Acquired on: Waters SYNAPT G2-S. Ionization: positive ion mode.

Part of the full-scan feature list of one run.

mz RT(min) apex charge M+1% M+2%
265.044 24.39 5.7e2 - - -
217.045 24.40 4.2e2 - - -
952.257 24.45 3.7e2 - - -
950.250 24.47 4.2e2 - - -
614.157 24.47 4.9e2 - - -
911.234 24.47 3.8e2 - - -
447.123 24.47 3.7e2 - - -
802.229 24.47 5.0e2 - - -
92.999 24.47 3.8e2 - - -
984.249 24.48 6.8e2 - - -
237.054 24.48 5.3e2 - - -
550.613 24.51 7.5e2 - - -
539.153 24.53 3.8e2 - - -
1057.288 24.53 4.6e2 - - -
468.970 24.53 3.9e2 - - -
1098.290 24.54 8.1e2 - - -
521.975 24.54 5.4e2 - - -
253.028 24.54 5.4e2 - - -
615.166 24.54 3.7e2 - - -
800.222 24.57 5.6e2 - - -
1169.322 24.57 7.5e2 - - -
951.270 24.57 4.5e2 - - -
501.047 24.58 3.7e2 - - -
1131.298 24.60 4.8e2 - - -
258.275 24.61 4.6e2 - - -
984.250 24.61 7.1e2 - - -
1025.282 24.61 5.9e2 - - -
1172.314 24.62 8.5e2 - - -
951.258 24.62 7.1e2 - - -
539.151 24.62 5.4e2 - - -
1056.259 24.64 7.7e2 - - -
1130.272 24.64 4.4e2 - - -
985.251 24.64 4.1e2 - - -
237.051 24.65 4.8e2 - - -
550.616 24.68 8.8e2 - - -
836.209 24.70 4.5e2 - - -
1058.262 24.71 6.0e2 - - -
1131.305 24.71 4.1e2 - - -
689.180 24.71 3.7e2 - - -
336.095 24.77 7.4e2 - - -
1095.310 24.77 7.4e2 - - -
910.240 24.77 6.6e2 - - -
1172.303 24.79 6.0e2 - - -
258.273 24.79 4.6e2 - - -
877.247 24.80 5.8e2 - - -
910.229 24.80 4.6e2 1 89 -
1170.332 24.80 3.9e2 - - -
688.188 24.80 8.7e2 - - -
951.246 24.80 4.3e2 - - -
1054.259 24.81 6.5e2 - - -
265.046 24.81 4.1e2 - - -
237.020 24.81 3.6e2 - - -
1131.278 24.81 6.0e2 - - -
237.059 24.82 4.7e2 - - -
1099.305 24.82 5.1e2 - - -
1172.329 24.82 3.7e2 - - -
501.042 24.83 8.9e2 - - -
877.237 24.83 5.9e2 - - -
1096.309 24.87 6.8e2 - - -
